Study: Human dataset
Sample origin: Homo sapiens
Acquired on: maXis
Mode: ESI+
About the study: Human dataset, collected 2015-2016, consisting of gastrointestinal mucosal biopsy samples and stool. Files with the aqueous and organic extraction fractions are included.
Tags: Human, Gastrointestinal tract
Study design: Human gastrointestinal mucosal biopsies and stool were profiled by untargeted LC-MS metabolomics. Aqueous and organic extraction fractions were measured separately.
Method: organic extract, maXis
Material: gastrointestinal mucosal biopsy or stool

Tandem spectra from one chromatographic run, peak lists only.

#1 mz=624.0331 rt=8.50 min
393.9698 4
413.9759 3
455.9848 3
475.9915 4
477.9882 7
540.0066 14
541.0064 2
558.0152 5
622.0303 100
624.0334 3

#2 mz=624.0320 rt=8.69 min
331.9536 2
393.9691 5
415.9730 2
455.9874 3
475.9916 3
477.9881 6
540.0058 13
541.0073 2
558.0145 5
622.0286 100
624.0321 3

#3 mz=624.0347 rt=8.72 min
393.9678 3
413.9794 2
455.9883 3
475.9950 3
477.9911 6
540.0057 13
558.0171 6
622.0309 100
624.0328 3

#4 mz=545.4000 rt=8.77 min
169.0968 8
185.0080 10
220.9421 7
233.1186 7
296.1539 8
317.1731 8
341.1846 7
354.4231 8
358.8919 7
362.8313 7
381.7610 7
390.0963 7
392.1351 10
409.2805 9
429.7871 8
432.3035 8
433.7405 8
468.8073 11
483.2182 8
485.2765 8
543.3821 9
545.4018 100

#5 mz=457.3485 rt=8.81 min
99.9879 10
136.9338 10
173.0195 11
181.0530 9
183.0616 14
184.0188 9
187.0440 10
188.9225 12
202.9651 11
217.0792 10
220.8861 9
222.0086 9
229.0800 12
246.9807 9
254.9379 17
273.8924 9
331.2123 11
339.8813 9
344.3094 12
365.3494 12
411.8538 14
457.3485 100

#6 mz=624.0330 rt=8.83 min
331.9508 2
393.9685 3
415.9720 3
455.9848 3
475.9930 3
477.9877 5
540.0047 13
541.0064 2
558.0155 5
622.0293 100
624.0303 3

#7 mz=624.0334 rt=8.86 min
393.9686 3
413.9754 2
455.9853 2
475.9909 3
477.9883 5
540.0046 15
558.0154 5
622.0286 100
624.0285 3

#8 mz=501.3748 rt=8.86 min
121.0664 5
165.0913 5
181.0286 5
186.0759 5
186.9402 7
202.9279 6
230.9055 6
252.0256 5
258.1215 6
262.9305 5
264.1938 6
295.1989 6
296.9042 6
305.1571 6
335.2187 7
379.6716 9
411.7602 8
441.2455 7
474.9419 6
478.3435 6
498.2600 7
501.3742 100

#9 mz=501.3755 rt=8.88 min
98.1044 4
119.9612 4
155.0067 5
162.0449 7
179.1091 4
200.0271 4
206.9294 7
257.9145 4
268.2827 4
284.0972 4
306.1593 6
312.8078 4
323.0022 4
326.8982 4
331.2123 4
353.2780 4
382.7303 5
422.9496 4
444.2782 4
461.1348 4
478.3314 5
501.3750 100

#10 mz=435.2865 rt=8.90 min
107.0847 6
113.0008 100
114.0014 7
135.0817 6
135.1211 8
169.0259 96
170.0290 7
174.9017 9
206.9684 7
232.9246 6
246.9370 7
254.8714 10
273.1092 7
275.0762 6
300.0786 6
308.1406 6
316.9504 8
337.2010 8
339.2225 18
347.0366 7
412.1408 7
433.3015 11

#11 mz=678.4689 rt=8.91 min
95.0884 10
126.0260 10
149.1026 12
169.0350 12
184.0728 100
231.0634 10
318.8595 11
336.0289 9
340.2117 10
366.8537 11
367.1282 10
410.2360 10
413.2648 12
441.1378 10
450.1580 10
458.7065 11
495.3944 11
522.4752 11
571.6793 10
590.7747 10
613.9949 10
678.4772 17

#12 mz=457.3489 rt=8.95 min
96.0866 5
109.0979 4
112.9997 16
115.0076 8
169.0240 14
170.0300 9
194.9706 4
209.0580 7
211.1667 5
284.2148 6
298.0995 5
313.0646 5
316.0511 4
326.9667 5
327.2223 4
342.3076 8
343.3089 5
357.1641 5
359.9830 4
372.8320 4
441.8153 4
457.3495 100

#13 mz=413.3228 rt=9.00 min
95.0903 12
98.9855 10
123.1183 11
147.0923 10
159.0116 12
160.9473 10
180.9486 12
231.8596 12
260.9984 10
281.1596 18
319.1899 10
321.2043 20
321.3376 11
322.2265 10
323.2240 10
324.2158 19
337.2063 21
339.2198 27
359.2328 18
376.3116 15
398.1646 10
413.3236 100

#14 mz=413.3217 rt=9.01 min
110.9683 7
119.0853 9
147.0029 10
160.0723 8
162.9530 10
163.0156 14
166.9377 7
181.0342 13
198.9729 7
209.0923 9
225.0792 7
292.8106 7
294.1881 7
325.0879 8
335.1390 8
339.2203 26
340.2160 15
341.2326 17
349.1193 8
376.3220 35
377.3112 10
413.3209 100

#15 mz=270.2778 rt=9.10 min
112.1158 11
116.1089 8
120.0853 10
125.0401 9
130.9660 8
134.0956 10
134.9381 8
140.0084 11
143.0936 8
148.0834 17
172.0938 11
174.9066 12
175.0145 8
186.9213 8
187.1880 9
190.1073 10
198.8913 9
201.9510 8
231.0115 12
240.0148 9
240.0610 8
270.2769 100

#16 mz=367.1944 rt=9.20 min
97.9681 10
124.0877 10
141.0044 11
145.1046 9
147.0003 9
157.9021 9
163.0719 13
183.0566 11
191.0340 24
211.0572 11
227.0637 19
237.0783 14
239.0607 10
246.8592 10
249.0748 13
299.1918 13
317.2085 16
336.0294 10
351.2354 11
358.9722 11
365.2050 12
367.1957 100

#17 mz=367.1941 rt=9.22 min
92.0602 6
97.9692 10
105.0007 7
119.0180 14
119.0877 6
131.0152 7
131.0878 6
139.0052 8
147.1168 9
151.0039 7
191.0363 12
197.0460 7
209.0529 15
223.0663 7
231.0704 7
237.0807 12
241.0706 9
245.0831 7
247.0556 6
249.0827 6
278.1011 5
367.1924 100

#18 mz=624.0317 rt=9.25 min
289.9449 2
331.9552 3
393.9675 4
413.9783 3
415.9724 2
455.9877 3
475.9954 4
477.9880 8
540.0060 15
558.0173 6
622.0292 100
624.0346 3

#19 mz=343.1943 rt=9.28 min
105.0011 8
105.0725 9
110.9733 4
132.9955 6
135.1153 6
147.1173 5
165.0219 7
173.0276 5
177.0296 6
183.0404 4
193.0501 6
201.0415 5
206.0626 4
211.0673 7
211.1033 5
223.0618 6
229.0788 5
245.0857 5
287.2283 4
321.2346 7
341.2650 7
343.1928 100

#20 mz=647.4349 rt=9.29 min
327.2170 4
328.2197 3
343.1944 100
344.1974 24
345.2027 4
361.2047 29
362.2077 6
384.2222 4

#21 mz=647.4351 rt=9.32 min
327.2162 5
343.1948 100
344.1971 18
345.2018 3
361.2041 27
362.2083 9
367.1935 4
384.2187 2

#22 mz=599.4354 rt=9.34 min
319.1943 66
320.1986 16
321.2215 4
337.2052 100
338.2073 22
339.2130 8
355.2155 8
356.2178 2
360.2200 6

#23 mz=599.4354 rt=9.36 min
124.0887 3
149.1003 3
211.9717 3
217.1546 3
303.1551 3
303.2212 3
319.1371 3
319.1938 63
320.1964 19
321.2054 3
335.1815 3
335.2090 3
337.2036 100
337.2694 4
338.2093 28
339.2120 6
341.2003 3
355.2132 14
360.2188 5
497.2803 4
498.2850 3
559.2465 3

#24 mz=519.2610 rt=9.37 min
119.0867 4
151.1046 5
171.1186 10
186.9624 5
251.0466 5
257.0628 5
282.8211 4
283.1051 9
285.1654 4
313.1209 15
314.1283 5
319.2018 4
349.2130 4
363.1671 5
364.1689 4
369.1881 7
385.1838 4
438.0923 4
447.1882 7
448.1999 4
503.2481 6
519.2595 100

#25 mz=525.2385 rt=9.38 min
113.1088 8
136.9295 6
152.1413 5
155.0146 14
157.0605 5
185.0785 6
190.9212 6
197.0161 5
197.0804 8
221.0435 6
283.9337 6
313.2030 6
319.1954 6
341.3085 8
342.3228 5
344.9495 5
354.9830 6
361.1652 9
391.1626 10
418.2326 7
485.2872 8
525.2391 100

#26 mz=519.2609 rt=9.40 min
119.9571 21
170.1109 12
171.1180 21
184.0708 12
207.1063 12
227.0389 18
231.1274 12
245.0990 15
251.0446 13
257.0608 19
278.9589 12
283.1045 17
313.1194 53
337.2164 14
357.8384 14
363.2043 14
369.8147 14
447.1929 23
467.2075 12
481.3084 12
503.2527 20
519.2628 100

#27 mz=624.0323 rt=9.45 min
393.9694 3
413.9748 2
455.9854 2
475.9930 3
477.9887 5
540.0057 13
558.0145 4
622.0287 100
624.0336 2

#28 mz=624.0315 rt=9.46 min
331.9504 2
393.9704 5
413.9729 2
415.9707 2
455.9872 4
475.9926 4
477.9868 6
540.0037 16
541.0048 2
558.0126 6
622.0282 100
624.0325 3

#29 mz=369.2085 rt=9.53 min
97.9684 7
110.9763 12
123.1139 9
124.0858 15
163.0547 8
167.0381 9
185.0446 8
185.1056 7
211.0580 9
219.0590 7
220.0705 7
231.0946 9
239.0903 12
247.0995 11
251.0989 9
262.1091 10
263.9064 8
272.0772 7
279.1276 10
287.9949 7
291.1206 10
369.2105 100

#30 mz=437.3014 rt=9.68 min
111.1131 11
112.9996 100
115.0728 8
121.1062 9
123.1133 9
136.9921 8
161.0737 7
163.0219 7
169.0252 53
170.0249 7
170.9952 8
188.0307 8
225.1512 8
240.1818 10
266.2104 9
266.2884 9
313.2062 7
319.2098 9
354.3413 8
363.2112 11
384.2310 10
385.3475 8

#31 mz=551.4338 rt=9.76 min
112.9942 17
119.0836 40
120.0884 19
124.0807 13
133.0659 13
162.9530 20
163.0165 15
199.0037 14
227.0331 16
257.2499 23
295.1922 63
295.7364 13
313.2034 72
331.2137 100
375.1947 14
375.2603 15
376.3932 25
377.4009 14
382.9637 14
419.1778 27
505.3459 15
506.3717 17

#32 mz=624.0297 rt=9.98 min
393.9677 3
413.9742 2
455.9854 2
475.9937 2
477.9872 6
540.0031 14
558.0153 4
622.0275 100
624.0326 3

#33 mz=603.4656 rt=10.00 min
293.1345 2
321.2094 57
322.2112 13
339.2199 100
340.2226 31
341.2235 3
353.2419 2
357.2319 33
358.2325 4
362.2343 7

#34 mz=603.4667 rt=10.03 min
302.1753 2
321.2098 59
322.2138 15
323.2136 3
329.4080 2
339.2201 100
340.2234 20
341.2251 2
357.2319 21
358.2388 5
359.2387 3
362.2373 5

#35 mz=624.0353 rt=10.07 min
269.9360 2
393.9697 5
413.9755 2
455.9865 3
475.9926 3
477.9903 6
540.0067 13
541.0056 2
558.0178 5
622.0302 100
624.0322 3

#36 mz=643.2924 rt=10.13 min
152.9744 4
184.0726 9
257.0685 4
271.1986 4
277.1400 5
305.1611 5
316.9967 4
318.9557 4
339.2875 5
360.2514 5
360.9732 4
371.2230 5
375.1702 6
414.8075 4
475.2509 4
488.1052 4
537.1985 4
622.3207 6
624.3233 5
641.0699 4
641.4529 4
643.2939 100

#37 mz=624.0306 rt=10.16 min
393.9707 4
413.9748 3
415.9716 3
455.9858 3
475.9922 4
477.9890 6
540.0054 14
541.0078 2
558.0173 4
621.3112 3
622.0287 100
624.0318 3

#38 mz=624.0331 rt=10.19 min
393.9698 4
413.9749 3
415.9713 3
455.9838 4
475.9929 4
477.9869 6
540.0044 15
541.0095 2
558.0135 6
622.0300 100
624.0325 3

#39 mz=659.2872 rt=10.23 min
161.1012 2
163.1588 3
184.0768 3
215.0510 3
220.0939 3
241.0242 2
244.0308 3
245.9151 2
325.2448 4
393.0777 2
427.4305 3
443.3093 2
459.7422 2
475.3714 3
481.7495 3
491.2971 2
527.1705 3
582.2442 2
583.2523 2
644.7219 2
656.4070 2
659.2849 100

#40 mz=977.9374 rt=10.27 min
581.2382 4
582.2441 2
637.3032 11
638.3095 5
659.2862 100
660.2889 39
661.2905 10
662.2922 2
700.3109 4

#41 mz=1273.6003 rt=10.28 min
393.0849 3
525.1791 5
581.2408 48
582.2430 14
583.2510 3
637.3034 100
638.3068 40
639.3094 7

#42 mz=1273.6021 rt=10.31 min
177.0107 4
222.9731 5
226.9551 4
337.0470 7
353.0681 4
393.0855 7
525.1841 11
581.2402 39
582.2516 20
583.2584 7
586.2693 5
636.1498 5
637.3033 100
638.3056 33
639.3117 15
641.9973 5
659.2885 7
660.2870 5
661.2650 4
782.5733 4
911.7638 4
998.3389 4

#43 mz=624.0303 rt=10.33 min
455.9871 3
475.9927 3
477.9860 5
540.0043 14
558.0169 4
622.0280 100
624.0327 3

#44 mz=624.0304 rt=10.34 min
393.9686 4
413.9733 3
415.9735 2
455.9841 4
475.9950 4
477.9867 6
540.0038 15
558.0142 5
622.0269 100
624.0315 3

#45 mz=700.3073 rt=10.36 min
525.1782 2
526.2025 2
582.2450 5
638.3086 2
638.4487 2
659.2819 100
659.5528 2
659.6921 2
660.2889 38
661.2896 15
677.2933 4
678.3026 2
700.3080 5

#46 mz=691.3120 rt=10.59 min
274.1926 4
278.0718 4
326.1974 4
348.9415 4
362.9688 4
378.0382 5
398.8923 5
449.7574 4
455.7621 4
459.2784 4
467.9428 4
474.6569 4
532.2698 4
536.0185 6
554.0078 4
581.0109 4
585.7120 4
613.9808 4
635.2444 5
637.7739 4
671.3430 4
691.3149 100

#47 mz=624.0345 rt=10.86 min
289.9441 2
331.9538 3
393.9707 3
413.9759 2
455.9879 3
475.9931 4
477.9909 5
540.0069 13
558.0154 4
622.0302 100
624.0377 2

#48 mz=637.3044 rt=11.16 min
125.0003 9
167.0922 7
168.9573 8
175.0148 9
177.0268 7
184.0743 10
216.1703 9
223.0834 7
227.0520 9
239.0450 13
248.2303 8
266.8504 10
341.2991 7
351.1305 8
414.7792 7
449.1462 15
450.1621 7
522.9847 8
580.4730 7
581.2339 22
635.6087 7
637.3050 100

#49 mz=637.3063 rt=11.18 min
141.0658 10
147.1220 10
163.0107 12
215.1476 11
239.0422 12
242.8450 10
283.1123 13
287.1584 13
295.1057 11
298.1205 11
318.7781 14
360.0664 12
424.2077 11
441.4853 12
449.1475 54
463.3562 12
504.3172 11
561.2875 16
581.2361 21
583.2389 11
634.4609 11
637.3068 100

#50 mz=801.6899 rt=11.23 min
153.0928 10
153.1224 7
166.0550 8
184.0739 100
185.0745 7
231.0246 7
279.9072 8
317.1001 6
366.3031 6
379.0494 8
411.2777 6
496.2964 7
516.7785 7
526.8482 6
528.2744 8
578.3141 8
661.6212 12
665.5891 6
670.0687 7
679.5709 6
727.1188 8
801.6901 10

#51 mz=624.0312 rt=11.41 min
331.9536 2
393.9718 5
413.9754 2
415.9715 3
455.9869 3
475.9930 4
477.9895 8
540.0063 16
558.0162 5
622.0295 100
624.0294 3

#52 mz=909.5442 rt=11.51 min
104.1092 14
119.0866 12
184.0736 42
189.9870 11
217.0139 11
266.2494 15
283.0168 100
284.0227 12
286.9935 14
305.9773 31
320.9276 14
351.0072 13
388.1773 11
463.7929 11
470.9436 13
474.1883 12
587.4998 11
649.5201 36
650.5202 15
775.0209 12
907.5757 11
909.5499 22

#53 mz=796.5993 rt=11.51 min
125.0043 10
131.0848 7
136.1130 8
169.0997 6
184.0726 100
185.0752 11
203.1780 7
209.0005 6
219.0238 6
256.1216 6
257.0844 7
407.7408 7
437.2050 6
459.2504 12
464.7277 7
515.3035 7
591.5352 7
613.5213 6
622.4120 6
626.5648 8
697.0552 6
796.5932 11

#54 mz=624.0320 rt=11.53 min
393.9672 5
415.9749 3
455.9855 3
475.9908 3
477.9886 5
540.0050 12
558.0153 5
622.0288 100
624.0313 2

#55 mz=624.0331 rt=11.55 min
331.9558 2
353.9534 2
393.9717 4
413.9777 3
415.9746 2
455.9869 3
475.9929 2
477.9872 6
540.0046 13
558.0142 5
622.0293 100
624.0333 4

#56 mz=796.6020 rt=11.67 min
95.0885 6
104.1032 5
121.0975 12
146.9840 16
163.0754 5
184.0741 100
185.0747 10
321.8735 5
346.1183 6
378.9249 6
405.7905 5
413.2651 9
432.8056 11
505.3614 5
552.6971 6
600.5238 8
607.5543 6
656.5670 9
668.4991 9
747.3331 6
794.6096 8
796.5961 9

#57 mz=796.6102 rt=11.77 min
120.9658 6
121.1059 8
124.9964 10
146.9803 23
159.0691 8
184.0722 100
184.9295 8
185.0782 16
191.9999 9
216.9284 6
248.1765 7
263.9062 7
339.2852 8
468.2730 6
569.0214 6
613.5120 9
656.3405 7
674.9738 6
737.4911 7
738.5280 9
794.5746 8
796.6116 23

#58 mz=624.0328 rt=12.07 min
331.9541 3
351.9579 2
393.9692 4
415.9716 2
455.9853 4
475.9923 5
477.9883 7
540.0046 15
541.0073 2
558.0129 6
622.0280 100
624.0306 3

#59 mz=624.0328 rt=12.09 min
393.9714 3
413.9742 3
455.9871 3
475.9904 2
477.9915 4
540.0057 16
558.0179 6
622.0289 100
624.0323 3

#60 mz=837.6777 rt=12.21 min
125.0027 7
184.0716 100
185.0772 12
207.9997 17
208.8849 7
211.9623 8
576.3633 8
577.5342 8
629.5457 11
650.5965 9
654.6144 32
655.5693 23
656.5598 9
739.6518 8
747.4942 11
776.5834 9
778.6076 20
778.7133 9
779.6211 24
834.4968 9
835.6432 13
837.6730 21

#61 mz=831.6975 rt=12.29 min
96.0889 5
124.9980 7
146.9834 5
164.0099 6
180.1125 5
184.0741 100
185.0761 16
223.0992 5
304.0935 7
352.2853 8
383.3531 5
406.8587 5
463.2144 8
472.3674 6
578.3705 5
647.5938 19
651.6163 4
676.1003 5
687.6381 5
688.6323 5
747.5001 9
828.5564 5

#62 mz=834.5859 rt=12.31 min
124.9996 10
146.9797 4
184.0735 100
185.0764 7
206.0598 5
222.0896 9
337.2865 4
339.2888 8
354.1270 5
373.1180 4
410.1999 5
463.2164 5
606.4511 4
633.5758 5
647.5980 11
654.6100 14
655.6127 7
747.4952 6
776.6024 5
778.6168 11
779.0906 6
834.5800 4

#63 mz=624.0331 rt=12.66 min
331.9539 3
393.9727 5
413.9731 3
415.9717 2
455.9882 3
475.9955 4
477.9886 6
540.0073 14
558.0145 4
622.0304 100
624.0353 2
